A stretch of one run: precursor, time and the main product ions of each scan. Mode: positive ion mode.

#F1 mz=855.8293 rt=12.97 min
m/z        Abundance
=====================
135.0053   180
136.0062   170
158.9655   411
200.9549   209
216.9266   222
226.9520   999
242.9220   180
362.9282   360
378.9088   222
381.9075   177
404.9251   170
430.9273   312
446.8938   315
447.9045   206
448.9011   212
514.8899   507
515.8907   193
540.8835   222
556.8101   167
582.8820   389
598.8397   190
603.8372   186
633.8570   170
651.3170   215
680.8179   183
785.6871   186
812.8486   180
853.1936   173

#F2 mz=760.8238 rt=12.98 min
m/z        Abundance
=====================
139.0685   156
158.9648   400
217.9247   150
226.1208   156
226.9515   999
265.9619   158
268.9563   148
270.9787   212
294.9417   269
337.9322   183
352.9027   344
353.9167   161
362.9206   491
363.9345   218
380.9558   145
401.2910   161
404.9103   210
416.9737   156
420.8828   183
430.9120   317
430.9427   142
437.1787   142
475.0195   145
488.8867   145
540.8843   169
556.2286   158
608.8923   172
676.8395   153

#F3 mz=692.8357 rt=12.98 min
m/z        Abundance
=====================
134.9940   77
158.9635   313
200.9533   207
216.9225   196
218.9192   105
226.9523   999
238.1272   96
241.0042   85
242.9205   86
263.1328   93
270.9739   75
284.9090   90
285.0862   77
288.1657   97
294.9390   295
317.1261   127
336.9308   137
352.8957   283
354.9020   104
355.2433   93
362.9214   132
420.8913   138
434.8848   112
460.0789   93
488.8295   85
491.2128   79
612.8354   88
652.7968   77

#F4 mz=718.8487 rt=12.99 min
m/z        Abundance
=====================
158.9632   574
159.9671   165
174.9391   193
226.9504   999
242.9256   190
242.9352   289
243.9417   390
261.9558   165
270.9641   165
294.9377   181
336.9239   168
355.0332   165
378.9140   149
404.9392   171
418.9308   225
430.9154   152
445.0326   159
447.9131   270
464.8637   165
477.8822   171
504.9415   168
532.8652   165
540.8936   162
540.9260   212
544.8582   149
549.2803   219
598.8478   162
647.5800   206

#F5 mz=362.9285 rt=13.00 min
m/z        Abundance
=====================
90.9729    70
123.0816   98
150.1255   79
155.0569   70
158.9655   999
159.9649   53
162.0204   60
226.9526   264
227.9534   66
228.9551   58
229.0485   75
230.0636   269
230.1401   34
231.0710   70
232.0567   184
240.0609   58
242.0547   51
293.1403   54
303.2749   92
321.2761   42
326.0488   60
347.1433   60
347.2212   47
361.1791   57

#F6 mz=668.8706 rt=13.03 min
m/z        Abundance
=====================
158.9635   246
159.0196   115
198.9544   100
200.9525   123
216.9270   121
226.9527   999
242.9329   98
270.9739   98
306.2206   96
311.1473   108
352.8954   102
362.9255   390
381.3017   104
398.9269   100
404.9053   113
412.2690   96
430.9144   429
437.1897   96
437.8657   102
465.2178   154
472.8966   100
478.3567   96
498.9076   184
499.9037   125
514.9004   104
566.8797   200
567.8998   106
599.4155   110

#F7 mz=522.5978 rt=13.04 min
m/z        Abundance
=====================
90.9803    67
132.9990   58
135.0028   50
158.9629   159
162.9461   60
163.9435   49
180.9922   77
194.0888   50
199.0863   88
200.9535   141
201.9589   79
202.9548   49
202.9889   65
226.9533   142
227.2625   54
230.9315   57
231.9276   70
263.1393   60
275.8905   53
289.1396   73
298.9162   75
336.9256   70
366.9020   66
371.8476   54
371.9512   69
385.1704   73
434.9015   57
522.5969   999

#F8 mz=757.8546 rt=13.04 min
m/z        Abundance
=====================
158.9655   556
175.8511   166
197.0082   154
219.0603   160
226.9521   999
294.9484   168
311.9201   163
336.9294   146
353.0524   166
353.2656   168
360.9149   152
362.9260   362
394.8862   146
404.9153   146
420.8915   368
430.9195   345
469.9151   163
472.9022   255
486.0351   157
488.8722   255
498.9070   194
556.8656   283
608.8748   253
624.8455   208
634.8708   182
692.8340   143
702.8617   160
753.5463   143

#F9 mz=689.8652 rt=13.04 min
m/z        Abundance
=====================
158.9667   233
200.9543   304
216.9214   209
226.9521   999
282.9731   160
284.9014   147
294.9372   247
352.9016   453
362.9275   345
363.2970   141
369.2005   220
404.9313   223
406.9482   122
406.9763   122
414.8754   125
414.9403   152
416.8722   122
420.8802   619
430.9157   377
484.9564   125
487.7829   166
540.8926   168
580.9518   125
620.5505   182
641.8448   122
676.8495   133
676.9093   190
682.8458   147

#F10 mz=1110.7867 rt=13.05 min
m/z        Abundance
=====================
200.9551   113
226.9512   999
227.9554   144
228.9651   161
242.9250   144
244.9220   110
265.9748   127
339.0767   122
362.9263   211
365.9302   149
430.9154   346
431.9097   120
446.8773   144
498.9057   552
499.9093   130
556.8434   151
566.8887   221
634.8790   391
635.8824   137
702.8660   735
770.8484   334
774.8585   132
838.8362   207
840.8201   110
841.8039   127
939.7621   139
974.8199   120
1042.7599  185

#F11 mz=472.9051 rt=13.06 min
m/z        Abundance
=====================
50.9881    138
103.9525   173
129.9887   173
135.0037   597
158.9609   339
174.9495   176
175.9618   120
200.0589   417
200.9520   999
201.9551   180
202.9575   169
226.9474   138
242.9296   187
266.0429   145
270.9868   205
287.8751   191
348.8652   184
348.9098   201
366.2996   127
401.2190   205
402.8551   138
464.4302   102
470.2426   120
471.2725   208
471.3783   124

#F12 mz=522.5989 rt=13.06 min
m/z        Abundance
=====================
90.9784    95
100.9791   72
135.0055   84
140.1454   75
150.1252   100
158.9611   144
162.9409   105
200.9500   219
226.9495   158
230.9283   89
231.9274   98
234.9102   75
237.8998   72
249.9150   81
263.1326   68
270.3192   79
272.9002   72
277.9336   112
292.9829   119
298.9196   117
317.8954   102
320.8973   88
336.9253   84
366.8979   84
412.8062   70
463.2001   81
477.2861   109
522.5946   999

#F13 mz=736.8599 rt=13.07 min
m/z        Abundance
=====================
158.9653   115
226.9522   999
227.9549   64
243.9424   83
294.9489   175
326.8936   82
362.9259   342
366.0300   64
381.2961   218
382.2860   83
395.8845   70
430.9150   450
431.9142   76
434.4456   67
462.8756   143
464.7743   76
465.2192   65
488.8742   87
498.9028   294
522.5884   101
530.8602   64
566.8874   119
634.8787   192
635.8925   132
696.8185   70
702.8781   188
703.8839   125
704.8584   79

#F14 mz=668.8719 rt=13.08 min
m/z        Abundance
=====================
91.9798    68
140.9574   76
158.9644   163
216.9272   81
226.9513   999
228.9569   63
242.9162   73
242.9394   62
270.9841   76
294.9377   101
323.1587   78
336.9242   190
362.9277   538
364.9351   76
394.8822   83
398.0728   76
430.9135   660
431.9078   86
432.9221   157
437.1752   65
465.2060   105
472.9009   64
476.8872   63
498.9102   179
566.8882   154
570.8648   74
634.8777   94
666.3730   89

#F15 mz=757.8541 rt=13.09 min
m/z        Abundance
=====================
158.9649   391
226.9523   999
227.9474   171
228.9538   144
334.9380   130
336.9314   271
339.1800   155
352.9008   345
354.8875   136
362.9251   600
378.9197   144
390.0569   152
406.9447   147
420.8861   187
422.4009   138
430.9112   451
472.8970   293
488.8690   206
498.9073   383
538.9614   174
540.8831   288
542.9421   149
556.8701   133
580.4154   133
608.8720   339
676.8736   141
744.8494   201
749.0904   147

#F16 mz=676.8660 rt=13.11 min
m/z        Abundance
=====================
158.9668   71
200.9521   287
226.9517   712
242.9283   130
243.9295   81
258.9013   75
270.9750   183
294.9386   115
336.9265   791
338.9317   88
362.9257   252
404.9158   999
405.9156   75
413.2713   64
446.8856   65
472.9023   471
473.9068   66
482.8458   70
498.9119   97
521.8871   66
540.8911   246
542.9316   68
608.8793   69
610.9446   70
620.8127   64
650.8557   202
656.8196   65
674.4030   68

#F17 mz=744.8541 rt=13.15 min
m/z        Abundance
=====================
158.9646   242
200.9539   110
226.9510   508
242.9245   87
310.9262   84
336.9259   608
337.9330   134
338.9305   80
362.9255   144
404.9169   526
430.9168   154
431.9164   85
442.9025   84
472.9043   999
474.9040   162
498.9446   95
540.8960   448
542.2276   87
566.8856   95
570.8698   84
582.8561   154
608.8816   157
612.8702   82
640.8519   104
642.8133   90
650.8466   134
651.9024   92
710.4323   99

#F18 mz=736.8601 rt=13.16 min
m/z        Abundance
=====================
119.9285   79
158.9653   200
174.9391   77
200.9554   85
226.9507   999
227.9622   130
283.0904   77
326.8610   87
336.9220   77
362.9297   410
363.9308   87
381.2955   119
400.9085   92
430.9142   354
432.9196   77
434.8917   92
468.8932   93
498.9026   156
499.9008   77
503.2437   106
531.8139   87
534.8887   82
628.8375   92
634.8918   127
702.8615   273
703.0253   117
706.8646   72
734.6707   79

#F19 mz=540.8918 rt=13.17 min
m/z        Abundance
=====================
92.9797    35
124.0454   33
158.9639   128
174.9540   36
200.9530   999
201.9557   46
201.9863   33
202.9577   39
209.0734   35
226.9523   179
242.9315   61
249.1105   32
253.1093   43
270.9838   38
280.8746   37
288.9163   41
288.9434   40
293.9172   46
294.9315   37
310.9301   41
313.2396   39
336.9402   37
340.8457   33
350.8644   38
354.8459   42
378.9236   49
472.7624   40
537.3033   34

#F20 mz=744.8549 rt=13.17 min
m/z        Abundance
=====================
140.1385   74
158.9642   74
200.9510   526
201.0004   91
211.0203   81
226.9524   524
226.9866   80
227.9531   94
242.9289   100
270.9772   94
272.9482   84
336.9271   999
337.9358   93
362.9272   123
404.9153   463
405.9130   77
446.9028   90
447.8838   80
472.8788   170
472.9067   118
473.9445   87
498.9062   138
528.3224   100
540.8806   337
542.7281   83
569.3681   94
624.7932   75
645.2779   81

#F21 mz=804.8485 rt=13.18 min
m/z        Abundance
=====================
108.9481   131
158.9632   334
160.9680   111
174.9391   133
200.9524   140
226.9546   999
259.9272   133
271.9806   111
294.9349   168
330.9177   140
336.9309   104
362.9249   315
381.2978   106
424.9013   109
430.9109   412
431.9127   106
459.0038   109
498.9076   217
514.8913   148
534.8634   173
540.9030   126
541.9171   113
566.8928   148
604.8901   117
634.8882   237
702.8472   162
738.8669   124
770.8611   166

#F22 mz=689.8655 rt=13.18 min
m/z        Abundance
=====================
158.9609   342
226.9528   999
242.9267   226
270.9739   147
284.9081   141
320.8726   164
330.9069   153
352.8985   161
353.9055   175
362.9210   365
404.9084   192
414.8632   147
416.8784   286
417.9334   156
420.8776   243
424.8992   170
430.9197   518
431.9266   144
486.8636   275
488.8721   156
534.8749   167
550.8535   190
574.8661   212
620.3323   164
623.7672   144
650.8763   150
654.4047   187
679.8795   147

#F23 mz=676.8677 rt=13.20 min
m/z        Abundance
=====================
135.0057   72
157.0256   107
158.9646   172
181.0805   80
193.0752   101
200.9526   999
201.9512   107
202.9576   82
226.9537   392
251.1216   74
265.9748   87
268.9406   270
270.9786   96
272.9392   90
275.9069   72
334.8937   82
336.9278   487
337.9234   135
352.9250   69
360.8756   74
404.9121   128
424.8990   88
462.8662   68
474.8656   93
518.8229   79
518.9226   84
520.8239   76
585.8257   98

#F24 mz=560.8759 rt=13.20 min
m/z        Abundance
=====================
90.9537    79
90.9824    64
140.0748   74
158.9635   141
197.9758   78
220.9329   617
227.9560   69
258.9014   70
262.9271   79
272.8871   64
279.8914   80
279.9147   71
288.9224   999
289.9252   62
292.9216   73
295.9336   64
298.9059   99
308.8696   71
310.8594   78
348.8647   92
376.8725   70
380.8730   66
400.8963   66
418.8812   64
420.8922   64
452.9266   66
475.8265   69
523.1884   83

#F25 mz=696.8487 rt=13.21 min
m/z        Abundance
=====================
158.9676   210
208.9409   75
220.9361   146
226.9529   160
228.9607   77
242.9173   105
288.7538   75
288.9229   999
289.9217   155
334.8791   95
360.8694   88
362.9294   269
367.9051   95
381.2859   91
398.9302   74
404.9070   114
406.8877   72
408.8652   74
422.9034   103
424.8993   227
425.8759   78
426.8621   169
430.9372   91
446.9111   81
492.8825   80
496.0988   72
624.8459   99
680.7512   78

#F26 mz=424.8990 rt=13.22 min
m/z        Abundance
=====================
90.9764    107
140.9570   78
152.9449   74
158.9619   98
159.1148   84
196.8906   91
210.9218   73
218.9098   71
219.9180   100
220.8753   91
220.9343   999
226.9231   120
238.9415   98
240.9267   125
242.9202   76
246.8818   93
258.8936   94
269.9263   78
277.9070   84
288.9229   149
295.1465   78
300.9012   80
304.8705   73
308.0898   80
341.2422   102
346.9014   93
372.8764   73
414.8506   73

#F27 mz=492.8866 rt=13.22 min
m/z        Abundance
=====================
158.9628   131
160.9653   77
200.9607   90
210.0786   77
214.9190   126
220.9344   999
221.9364   181
222.9506   77
224.9281   85
226.9054   79
226.9503   74
236.9215   87
242.9265   90
252.1380   82
256.9643   104
278.1127   95
278.9198   125
288.9240   582
289.2171   76
300.9150   96
303.9122   90
336.8813   85
348.8917   92
350.9148   85
354.8691   74
378.8646   90
422.8336   80
433.8474   99

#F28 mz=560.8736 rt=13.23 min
m/z        Abundance
=====================
158.9638   232
214.9206   137
220.9344   482
221.9384   118
222.9315   146
226.9480   362
243.9449   134
246.9225   130
253.0679   155
288.9226   999
289.1156   116
289.9306   148
290.9254   200
292.9113   125
293.1736   132
298.9203   271
311.8811   141
314.8793   114
330.8884   152
340.8710   130
350.8937   137
392.8832   166
397.8852   114
414.9520   116
420.8226   143
486.7804   116
504.4492   159
550.8949   127

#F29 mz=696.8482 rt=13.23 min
m/z        Abundance
=====================
123.0366   152
158.9617   308
200.9550   133
220.9308   135
226.9525   443
236.8970   150
288.9217   999
289.9292   166
356.9086   305
385.8694   138
402.8390   192
416.8677   189
424.8906   325
430.8844   229
444.8540   138
461.8773   166
475.8305   189
486.8659   206
487.8527   186
490.8067   229
496.8198   135
512.8470   158
522.7966   147
528.7885   144
552.8445   169
602.7669   155
610.7969   161
621.7748   164

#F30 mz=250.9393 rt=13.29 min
m/z        Abundance
=====================
112.9210   204
118.9107   114
125.9009   114
136.9387   125
140.9176   580
154.9180   147
158.9277   999
159.9848   134
163.9206   158
166.9205   125
170.9584   118
176.9389   394
184.9586   149
194.9462   217
196.9365   134
197.9255   162
198.9138   199
200.9469   112
204.9660   118
206.9150   138
210.9568   112
212.9473   123
215.9491   112
217.9130   131
219.9154   138
223.9505   164
228.9217   134
246.9322   156

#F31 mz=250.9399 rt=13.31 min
m/z        Abundance
=====================
114.9190   144
114.9489   149
134.9270   179
140.9186   729
154.9006   149
155.9179   159
157.9798   136
158.9286   999
160.9228   300
166.9364   139
170.9505   265
176.9379   625
180.9119   151
188.9209   278
193.8975   136
194.9116   154
194.9474   146
198.9136   221
203.9427   183
207.9468   171
212.9356   151
214.9147   139
216.8713   176
219.9218   171
220.9377   146
221.9298   161
225.0388   144
249.1513   136

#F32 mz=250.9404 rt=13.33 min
m/z        Abundance
=====================
105.9855   121
130.9312   102
130.9641   84
134.9424   117
140.9176   397
141.0517   92
155.9129   89
158.9280   999
160.9216   120
171.8572   87
174.8918   105
176.9391   240
179.9162   92
182.9601   87
186.9241   132
189.0043   83
197.9367   95
198.9235   166
198.9712   83
200.9468   96
212.9472   87
218.8953   154
223.9564   107
228.9262   102
232.9380   89
234.9489   192
237.8662   83
248.9409   90

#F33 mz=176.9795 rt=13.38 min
m/z        Abundance
=====================
101.9514   154
108.0814   133
112.9497   208
116.9340   144
116.9740   149
120.9526   235
122.9494   999
123.9544   168
124.9135   111
132.9116   135
134.9483   144
138.9476   116
138.9643   233
139.9593   176
140.9601   718
141.9642   133
142.9655   184
150.9534   108
154.9525   171
156.9718   422
158.9291   160
158.9712   533
159.0947   160
167.9143   133
170.9604   165
171.9641   125
174.9890   401
176.9807   980

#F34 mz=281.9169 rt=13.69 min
m/z        Abundance
=====================
112.9877   218
116.8771   180
162.9078   193
186.9004   183
204.8786   190
204.9156   186
214.9381   206
215.0898   180
219.9180   231
224.9108   206
227.8825   999
228.8883   180
235.8811   196
237.8776   447
238.8769   180
239.9269   193
242.9017   190
244.9136   180
245.8962   247
249.9055   173
252.9413   183
255.8898   196
260.9114   373
263.9025   809
265.9065   250
269.9152   180
279.9245   289
281.9193   186

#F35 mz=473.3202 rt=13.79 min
m/z        Abundance
=====================
133.0608   161
149.0444   147
160.0098   133
200.0607   144
202.0562   334
207.0706   345
213.0603   130
223.0636   184
224.0753   119
241.0689   258
255.1237   173
294.9084   170
318.9040   175
328.8787   164
334.8535   147
336.1841   192
341.3048   133
358.8683   178
384.8264   156
386.8945   133
393.8464   150
401.0157   161
412.8062   119
413.3199   175
423.3250   139
452.7867   181
456.8400   198
473.3218   999

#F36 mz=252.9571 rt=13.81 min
m/z        Abundance
=====================
158.9291   435
168.9314   382
169.9338   396
172.9101   231
182.8873   211
182.9303   214
183.9100   336
186.9267   214
188.9630   234
192.9313   221
195.9172   247
199.0608   201
204.9204   234
213.9224   540
214.9186   267
216.9353   386
218.9393   260
222.9268   241
224.9251   195
228.9576   363
230.9312   432
231.0522   204
231.9407   264
234.9502   999
235.9480   208
236.9474   415
237.9304   234
239.9376   267

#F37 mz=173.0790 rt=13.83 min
m/z        Abundance
=====================
89.9410    229
97.9660    229
98.9752    258
101.9534   263
112.9533   283
115.9709   414
116.9295   258
117.9316   239
118.9279   263
121.1103   278
125.9409   370
128.9821   249
130.9659   658
133.9789   331
134.9403   595
134.9661   283
135.9760   307
136.9345   297
137.9862   297
138.9536   473
142.9868   258
145.0024   253
148.9742   341
152.9547   833
154.9723   219
156.9616   999
163.9583   229
167.0385   258

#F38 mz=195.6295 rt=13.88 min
m/z        Abundance
=====================
101.9504   157
113.9397   123
117.9382   157
121.0273   143
130.9868   133
131.9475   285
134.9414   152
138.0635   109
138.9561   133
140.9568   126
145.9892   140
147.9508   184
152.0652   123
156.9666   169
158.9713   251
159.9925   174
168.9665   269
171.9668   140
172.9914   138
173.9665   128
174.9729   346
176.8951   140
176.9401   169
176.9806   999
178.0059   181
181.9574   232
186.0554   145
191.9389   157

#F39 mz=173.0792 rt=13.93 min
m/z        Abundance
=====================
88.9491    320
89.9382    293
106.9650   348
108.9625   369
111.9683   293
112.9539   261
115.9709   358
116.9301   755
120.9527   348
124.9714   396
128.9448   331
129.0736   315
130.9657   608
131.9725   266
133.9770   690
134.9433   972
136.9432   364
138.9520   999
140.9523   277
147.9676   342
148.9759   521
152.9500   635
153.9557   293
155.0095   288
156.9632   472
160.9047   288
163.9586   277
166.9537   331

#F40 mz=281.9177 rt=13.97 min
m/z        Abundance
=====================
156.9209   213
157.9197   168
158.9342   166
179.0402   168
180.9788   171
185.9359   163
188.9303   176
198.9150   147
201.9070   171
202.9491   208
206.8862   195
216.9307   155
217.9041   168
220.9257   250
227.8856   387
228.9125   160
231.9457   197
234.9316   208
237.8778   263
245.8936   547
253.8887   152
254.9522   150
261.9103   313
263.9050   999
263.9728   150
264.8951   155
269.9363   187
272.9336   195

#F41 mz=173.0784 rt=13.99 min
m/z        Abundance
=====================
88.9511    164
97.9583    186
112.9562   176
113.9461   161
115.9646   189
116.9290   164
116.9914   158
120.9551   161
120.9726   135
124.0477   167
124.9754   372
130.9640   170
131.9728   170
133.9809   176
134.9428   300
135.9438   135
136.9442   195
138.9302   180
138.9529   214
142.9887   621
146.1024   132
146.9769   129
148.9758   318
152.9505   120
156.9622   999
157.0158   173
158.9645   145
163.9639   180

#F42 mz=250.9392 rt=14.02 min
m/z        Abundance
=====================
140.9163   141
158.9260   243
164.9263   143
167.9457   126
172.9159   143
184.9282   129
186.9201   134
190.9586   174
191.9406   160
194.9040   148
196.9108   155
198.9294   136
198.9941   129
199.9301   231
200.9478   131
202.0971   134
202.9990   131
204.9305   131
209.9495   136
214.9184   246
214.9390   134
216.9353   150
220.9293   165
223.9420   134
231.9311   148
232.9297   134
234.9518   999
248.9460   143

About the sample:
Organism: Acropora yongei
MS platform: maXis
Preparation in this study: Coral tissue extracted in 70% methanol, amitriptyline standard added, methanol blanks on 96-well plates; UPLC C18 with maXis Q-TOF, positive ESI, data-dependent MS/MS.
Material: coral tissue extract
Method: C18 UPLC, positive ESI, maXis Q-TOF
Extract: 70% methanol
Project: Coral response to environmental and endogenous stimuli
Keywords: coral, bleaching, growth, ontogeny
MassIVE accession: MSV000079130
